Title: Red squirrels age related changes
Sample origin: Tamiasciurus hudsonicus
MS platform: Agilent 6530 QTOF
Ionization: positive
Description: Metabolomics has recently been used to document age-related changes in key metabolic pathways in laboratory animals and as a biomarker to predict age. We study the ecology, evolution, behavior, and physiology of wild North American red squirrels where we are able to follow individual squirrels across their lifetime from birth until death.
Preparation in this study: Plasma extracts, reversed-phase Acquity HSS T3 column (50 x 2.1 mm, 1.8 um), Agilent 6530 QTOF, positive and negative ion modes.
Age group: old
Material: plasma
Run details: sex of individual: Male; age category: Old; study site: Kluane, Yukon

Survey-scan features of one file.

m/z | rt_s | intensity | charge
473.328 | 1367 | 3.8e3 | -
651.429 | 1367 | 3.7e3 | -
360.220 | 1367 | 3.7e3 | -
621.419 | 1367 | 3.4e3 | -
555.371 | 1367 | 3.1e3 | -
335.167 | 1367 | 1.1e4 | 1
625.444 | 1367 | 8.9e3 | -
341.165 | 1367 | 4.6e3 | -
365.200 | 1367 | 4.5e3 | -
618.325 | 1367 | 3.5e3 | -
279.231 | 1367 | 3.4e3 | -
499.340 | 1367 | 3.0e3 | -
325.213 | 1368 | 1.8e4 | -
428.790 | 1368 | 9.8e3 | 1
366.193 | 1368 | 6.5e3 | -
323.256 | 1368 | 6.4e3 | -
686.413 | 1368 | 6.0e3 | -
702.443 | 1368 | 3.9e3 | -
326.221 | 1368 | 3.5e3 | -
413.324 | 1368 | 1.2e4 | 1
677.481 | 1368 | 1.1e4 | 1
721.507 | 1368 | 8.4e3 | -
317.247 | 1368 | 7.4e3 | -
765.532 | 1368 | 6.1e3 | 1
160.101 | 1368 | 5.2e3 | -
809.565 | 1368 | 4.9e3 | -
334.169 | 1368 | 4.1e3 | -
722.502 | 1368 | 3.9e3 | -
587.429 | 1368 | 3.6e3 | -
180.614 | 1368 | 3.6e3 | -
559.373 | 1368 | 3.2e3 | -
633.462 | 1369 | 1.7e4 | 1
545.402 | 1369 | 1.6e4 | -
501.375 | 1369 | 1.6e4 | 1
589.431 | 1369 | 1.4e4 | 1
817.672 | 1369 | 5.3e3 | -
444.309 | 1369 | 5.2e3 | -
718.460 | 1369 | 4.0e3 | 1
393.299 | 1369 | 1.1e4 | 1
418.299 | 1369 | 4.6e3 | -
419.313 | 1369 | 3.3e3 | -
488.312 | 1370 | 1.7e4 | -
713.425 | 1370 | 1.3e4 | -
392.761 | 1370 | 3.4e3 | -
140.995 | 1370 | 8.7e3 | -
223.169 | 1370 | 8.0e3 | 1
141.959 | 1370 | 6.6e3 | -
465.335 | 1370 | 4.7e3 | -
101.965 | 1370 | 4.1e3 | -
454.335 | 1370 | 3.2e3 | -
288.671 | 1371 | 1.3e4 | 2
145.954 | 1371 | 1.2e4 | -
186.981 | 1371 | 1.2e4 | -
99.969 | 1371 | 1.1e4 | -
633.314 | 1371 | 4.2e3 | -
503.268 | 1371 | 3.9e3 | -
297.657 | 1371 | 3.7e3 | -
142.990 | 1371 | 3.6e3 | -
443.314 | 1371 | 1.9e4 | 1
423.340 | 1371 | 3.6e3 | -
438.357 | 1371 | 3.3e3 | -
696.426 | 1372 | 6.2e3 | 1
405.305 | 1372 | 3.4e3 | -
598.392 | 1372 | 7.9e3 | -
485.312 | 1372 | 6.7e3 | -
365.267 | 1372 | 5.8e3 | -
458.336 | 1372 | 5.6e3 | -
421.328 | 1372 | 5.5e3 | -
455.327 | 1372 | 4.8e3 | -
563.391 | 1372 | 3.7e3 | -
755.447 | 1372 | 3.3e3 | -
633.469 | 1373 | 1.9e4 | 1
678.471 | 1373 | 1.8e4 | 1
354.197 | 1373 | 1.8e4 | 1
551.434 | 1373 | 1.5e4 | -
542.325 | 1373 | 1.3e4 | -
519.353 | 1373 | 1.2e4 | -
700.454 | 1373 | 1.2e4 | 1
464.370 | 1373 | 9.2e3 | -
627.445 | 1373 | 8.0e3 | -
393.219 | 1373 | 7.7e3 | 1
626.450 | 1373 | 7.7e3 | -
489.353 | 1373 | 7.3e3 | -
416.224 | 1373 | 6.5e3 | 1
531.366 | 1373 | 6.4e3 | -
301.215 | 1373 | 6.4e3 | -
730.467 | 1373 | 6.4e3 | -
341.203 | 1373 | 6.4e3 | -
844.568 | 1373 | 6.2e3 | -
497.345 | 1373 | 5.6e3 | -
597.418 | 1373 | 4.9e3 | -
329.244 | 1373 | 4.9e3 | -
722.445 | 1373 | 4.6e3 | 1
676.460 | 1373 | 4.2e3 | 1
338.199 | 1373 | 4.2e3 | -
388.205 | 1373 | 4.1e3 | -
822.572 | 1373 | 4.0e3 | -
913.564 | 1373 | 3.8e3 | 1
845.582 | 1373 | 3.6e3 | -
418.328 | 1373 | 3.5e3 | -
868.546 | 1373 | 3.5e3 | -
978.708 | 1373 | 3.4e3 | -
838.563 | 1373 | 3.2e3 | -
623.421 | 1373 | 3.2e3 | -
379.279 | 1373 | 1.3e4 | -
601.452 | 1373 | 1.1e4 | 1
611.431 | 1373 | 7.8e3 | -
370.218 | 1373 | 6.2e3 | -
573.414 | 1373 | 5.7e3 | -
649.447 | 1373 | 5.2e3 | -
284.295 | 1373 | 4.8e3 | -
399.222 | 1373 | 4.7e3 | -
619.458 | 1373 | 4.6e3 | -
651.455 | 1373 | 4.4e3 | -
411.249 | 1373 | 4.4e3 | -
690.464 | 1373 | 4.3e3 | 1
406.179 | 1373 | 3.8e3 | -
521.358 | 1373 | 3.6e3 | -
357.191 | 1373 | 3.5e3 | -
870.565 | 1373 | 3.5e3 | -
609.432 | 1373 | 3.5e3 | -
810.561 | 1373 | 3.3e3 | -
381.301 | 1373 | 3.2e3 | -
501.352 | 1373 | 3.2e3 | -
884.565 | 1373 | 3.1e3 | -
279.233 | 1373 | 3.0e3 | -
487.325 | 1373 | 2.9e3 | -
363.186 | 1374 | 1.8e4 | 1
353.246 | 1374 | 1.8e4 | -
409.331 | 1374 | 1.7e4 | 1
369.211 | 1374 | 1.3e4 | -
375.228 | 1374 | 1.1e4 | -
557.383 | 1374 | 8.1e3 | 1
387.185 | 1374 | 7.9e3 | -
712.452 | 1374 | 7.5e3 | -
339.285 | 1374 | 6.6e3 | -
616.456 | 1374 | 5.3e3 | -
647.454 | 1374 | 4.6e3 | -
361.184 | 1374 | 4.5e3 | -
306.276 | 1374 | 4.1e3 | -
289.253 | 1374 | 3.7e3 | -
507.359 | 1374 | 3.6e3 | -
449.341 | 1374 | 3.1e3 | -
813.532 | 1374 | 3.0e3 | -
858.576 | 1374 | 9.0e3 | 1
513.353 | 1374 | 6.3e3 | 1
168.614 | 1375 | 5.1e3 | -
84.960 | 1375 | 1.8e4 | -
145.954 | 1375 | 1.2e4 | -
99.970 | 1375 | 1.0e4 | -
186.981 | 1375 | 9.3e3 | -
140.995 | 1375 | 7.7e3 | -
101.965 | 1375 | 3.8e3 | -
483.347 | 1376 | 1.5e4 | 1
419.317 | 1376 | 8.1e3 | 1
655.445 | 1376 | 3.9e3 | 1
339.185 | 1377 | 2.1e4 | -
341.182 | 1377 | 8.6e3 | -
850.539 | 1377 | 6.7e3 | 1
627.448 | 1377 | 5.2e3 | -
453.327 | 1377 | 4.7e3 | -
479.365 | 1377 | 4.5e3 | -
624.410 | 1377 | 4.1e3 | -
443.334 | 1377 | 4.0e3 | -
683.453 | 1377 | 3.8e3 | 1
903.737 | 1377 | 3.1e3 | 1
867.595 | 1377 | 3.0e3 | -
362.236 | 1377 | 2.0e4 | -
613.444 | 1377 | 2.0e4 | -
853.724 | 1377 | 1.4e4 | 1
836.551 | 1377 | 1.1e4 | 1
607.454 | 1377 | 1.1e4 | 1
542.329 | 1377 | 1.0e4 | -
451.240 | 1377 | 9.9e3 | -
447.343 | 1377 | 9.8e3 | 1
459.344 | 1377 | 9.7e3 | -
502.218 | 1377 | 9.0e3 | -
445.225 | 1377 | 9.0e3 | -
549.386 | 1377 | 9.0e3 | 1
691.495 | 1377 | 9.0e3 | 1
561.390 | 1377 | 8.9e3 | 1
435.344 | 1377 | 8.9e3 | 1
883.770 | 1377 | 6.2e3 | 1
520.189 | 1377 | 6.2e3 | 1
780.549 | 1377 | 5.9e3 | 1
305.243 | 1377 | 5.9e3 | -
507.369 | 1377 | 5.8e3 | -
735.521 | 1377 | 5.8e3 | -
779.547 | 1377 | 5.4e3 | -
407.322 | 1377 | 5.2e3 | -
801.693 | 1377 | 5.1e3 | -
808.576 | 1377 | 5.0e3 | 1
868.565 | 1377 | 4.8e3 | -
511.359 | 1377 | 4.5e3 | -
421.327 | 1377 | 4.4e3 | -
641.431 | 1377 | 4.3e3 | -
579.413 | 1377 | 4.3e3 | -
668.444 | 1377 | 4.2e3 | -
896.569 | 1377 | 4.1e3 | -
475.348 | 1377 | 3.9e3 | -
645.449 | 1377 | 3.9e3 | -
823.573 | 1377 | 3.8e3 | -
593.444 | 1377 | 3.7e3 | -
505.376 | 1377 | 3.7e3 | -
782.561 | 1377 | 3.7e3 | -
526.379 | 1377 | 3.5e3 | -
758.560 | 1377 | 3.5e3 | -
637.436 | 1377 | 3.4e3 | -
595.434 | 1377 | 3.3e3 | -
461.340 | 1377 | 3.3e3 | -
661.490 | 1377 | 3.3e3 | -
771.457 | 1377 | 3.2e3 | -
482.347 | 1377 | 3.1e3 | -
509.363 | 1377 | 3.0e3 | -
659.456 | 1377 | 2.9e3 | 1
496.343 | 1378 | 1.7e4 | -
617.471 | 1378 | 1.6e4 | 1
614.442 | 1378 | 1.5e4 | -
544.343 | 1378 | 1.4e4 | -
497.356 | 1378 | 1.3e4 | 1
495.347 | 1378 | 1.0e4 | -
367.217 | 1378 | 9.5e3 | -
267.268 | 1378 | 9.0e3 | -
519.350 | 1378 | 8.4e3 | -
828.540 | 1378 | 8.3e3 | 1
410.212 | 1378 | 8.2e3 | -
265.252 | 1378 | 7.8e3 | -
472.357 | 1378 | 7.0e3 | -
367.320 | 1378 | 6.7e3 | -
854.551 | 1378 | 6.4e3 | 1
714.468 | 1378 | 6.3e3 | -
832.556 | 1378 | 6.1e3 | 1
339.280 | 1378 | 6.0e3 | -
597.434 | 1378 | 5.8e3 | -
167.071 | 1378 | 5.7e3 | -
541.383 | 1378 | 5.6e3 | -
806.560 | 1378 | 5.6e3 | 1
432.195 | 1378 | 5.6e3 | -
646.459 | 1378 | 5.2e3 | -
521.364 | 1378 | 5.1e3 | -
565.515 | 1378 | 4.9e3 | -
591.446 | 1378 | 4.7e3 | -
442.244 | 1378 | 4.6e3 | -
860.559 | 1378 | 4.5e3 | -
810.560 | 1378 | 4.5e3 | 1
830.555 | 1378 | 4.3e3 | 1
870.577 | 1378 | 4.2e3 | 1
880.565 | 1378 | 4.1e3 | 1
405.234 | 1378 | 3.9e3 | -
804.549 | 1378 | 3.9e3 | 1
452.249 | 1378 | 3.8e3 | -
840.567 | 1378 | 3.7e3 | 1
687.487 | 1378 | 3.6e3 | -
874.569 | 1378 | 3.5e3 | -
493.219 | 1378 | 3.5e3 | -
573.434 | 1378 | 3.5e3 | -
682.434 | 1378 | 3.4e3 | -
846.575 | 1378 | 3.3e3 | 1
637.444 | 1378 | 3.2e3 | -
537.399 | 1378 | 3.2e3 | -
572.381 | 1378 | 3.1e3 | -
592.450 | 1378 | 3.0e3 | -
892.569 | 1378 | 3.0e3 | 1
716.466 | 1378 | 3.0e3 | -
625.445 | 1378 | 1.4e4 | -
559.417 | 1378 | 1.3e4 | -
515.388 | 1378 | 1.1e4 | 1
383.311 | 1378 | 1.0e4 | 1
427.340 | 1378 | 9.0e3 | -
736.457 | 1378 | 8.8e3 | -
856.567 | 1378 | 8.2e3 | 1
790.556 | 1378 | 6.8e3 | 1
626.583 | 1378 | 5.2e3 | -
366.213 | 1378 | 5.1e3 | -
517.378 | 1378 | 4.3e3 | -
473.355 | 1378 | 4.3e3 | -
826.522 | 1378 | 3.8e3 | 1
572.389 | 1378 | 3.0e3 | -
812.545 | 1379 | 1.8e4 | 1
383.208 | 1379 | 9.7e3 | -
643.422 | 1379 | 6.4e3 | -
632.345 | 1379 | 6.2e3 | -
384.207 | 1379 | 5.7e3 | -
835.544 | 1379 | 5.6e3 | -
872.603 | 1379 | 5.6e3 | -
340.187 | 1379 | 4.8e3 | -
423.312 | 1379 | 4.3e3 | -
485.356 | 1379 | 3.4e3 | -
876.551 | 1379 | 3.1e3 | -
812.542 | 1379 | 1.5e4 | 1
436.806 | 1379 | 9.2e3 | 1
295.678 | 1379 | 7.8e3 | -
882.578 | 1379 | 5.0e3 | -
883.570 | 1379 | 3.9e3 | 1
389.199 | 1380 | 6.2e3 | -
349.273 | 1380 | 5.0e3 | -
181.121 | 1380 | 4.2e3 | -
57.070 | 1380 | 3.2e3 | -
312.221 | 1381 | 1.5e4 | 2
243.210 | 1381 | 1.1e4 | -
310.278 | 1381 | 1.1e4 | -
565.406 | 1381 | 4.1e3 | -
578.419 | 1382 | 1.0e4 | 1
471.347 | 1382 | 8.7e3 | -
350.239 | 1383 | 7.1e3 | -
449.358 | 1383 | 4.4e3 | -
407.316 | 1383 | 3.7e3 | -
600.409 | 1383 | 3.6e3 | -
483.342 | 1383 | 3.4e3 | -
309.212 | 1383 | 1.0e4 | -
368.207 | 1383 | 8.7e3 | -
423.308 | 1383 | 8.3e3 | 1
419.316 | 1383 | 3.5e3 | 1
490.282 | 1383 | 3.5e3 | -
451.373 | 1384 | 6.1e3 | -
618.474 | 1384 | 5.0e3 | -
369.203 | 1384 | 3.8e3 | -
133.930 | 1384 | 3.2e3 | -
562.380 | 1384 | 3.1e3 | -
353.244 | 1384 | 1.2e4 | 1
810.531 | 1384 | 9.9e3 | 1
390.223 | 1384 | 8.9e3 | -
693.459 | 1384 | 7.6e3 | 1
174.117 | 1384 | 7.5e3 | 2
363.201 | 1384 | 7.0e3 | -
404.202 | 1384 | 5.7e3 | -
358.305 | 1384 | 4.3e3 | -
517.381 | 1384 | 4.3e3 | -
194.630 | 1384 | 3.9e3 | -
358.198 | 1384 | 3.9e3 | -
469.214 | 1384 | 3.2e3 | -
458.221 | 1384 | 3.0e3 | -
331.257 | 1384 | 2.9e3 | -
269.246 | 1385 | 9.1e3 | 1
394.228 | 1385 | 9.0e3 | -
788.548 | 1385 | 6.1e3 | -
182.967 | 1385 | 5.8e3 | -
695.469 | 1385 | 3.6e3 | -
540.359 | 1385 | 3.0e3 | -
599.458 | 1385 | 3.0e3 | -
337.273 | 1385 | 9.0e3 | -
396.224 | 1385 | 3.6e3 | -
378.221 | 1385 | 3.5e3 | -
101.965 | 1386 | 6.4e3 | -
142.991 | 1386 | 4.7e3 | -
395.227 | 1386 | 4.0e3 | -
567.378 | 1386 | 1.1e4 | -
116.986 | 1386 | 4.1e3 | -
439.323 | 1387 | 3.8e3 | -
167.010 | 1387 | 3.3e3 | -
494.360 | 1387 | 3.3e3 | 1
126.988 | 1387 | 3.0e3 | -
381.223 | 1387 | 6.8e3 | -
645.451 | 1387 | 5.1e3 | 1
311.238 | 1388 | 1.3e4 | 1
501.360 | 1388 | 7.7e3 | 1
362.740 | 1388 | 7.7e3 | -
803.547 | 1388 | 5.6e3 | 1
425.269 | 1388 | 5.5e3 | -
436.344 | 1388 | 4.9e3 | -
74.097 | 1388 | 4.3e3 | -
585.396 | 1388 | 3.5e3 | -
604.436 | 1388 | 3.0e3 | 1
573.434 | 1388 | 4.4e3 | -
523.376 | 1388 | 3.5e3 | -
588.406 | 1388 | 3.4e3 | -
566.418 | 1389 | 1.3e4 | -
350.238 | 1389 | 9.4e3 | 2
416.374 | 1389 | 1.0e4 | 1
814.560 | 1389 | 6.5e3 | 1
402.357 | 1389 | 4.9e3 | -
129.054 | 1389 | 4.5e3 | -
473.241 | 1389 | 3.6e3 | -
71.086 | 1389 | 3.6e3 | -
57.070 | 1389 | 3.3e3 | -
364.263 | 1390 | 1.1e4 | 2
259.192 | 1390 | 9.5e3 | -
249.184 | 1390 | 7.1e3 | -
377.321 | 1390 | 4.9e3 | 1
137.132 | 1390 | 3.8e3 | -
396.302 | 1390 | 3.6e3 | -
221.153 | 1390 | 3.5e3 | -
633.491 | 1390 | 3.3e3 | -
497.356 | 1390 | 1.1e4 | -
269.227 | 1390 | 1.1e4 | 1
235.169 | 1390 | 1.0e4 | -
181.121 | 1390 | 8.8e3 | -
497.866 | 1390 | 5.0e3 | -
357.219 | 1390 | 3.5e3 | -
195.137 | 1390 | 3.3e3 | -
842.591 | 1391 | 4.5e3 | -
513.329 | 1391 | 3.1e3 | -
538.418 | 1391 | 6.1e3 | -
440.371 | 1391 | 5.9e3 | -
485.362 | 1392 | 1.5e4 | 1
580.434 | 1392 | 1.4e4 | 1
424.329 | 1392 | 1.1e4 | -
187.622 | 1392 | 1.9e4 | 2
367.336 | 1392 | 1.6e4 | 1
245.226 | 1392 | 1.2e4 | -
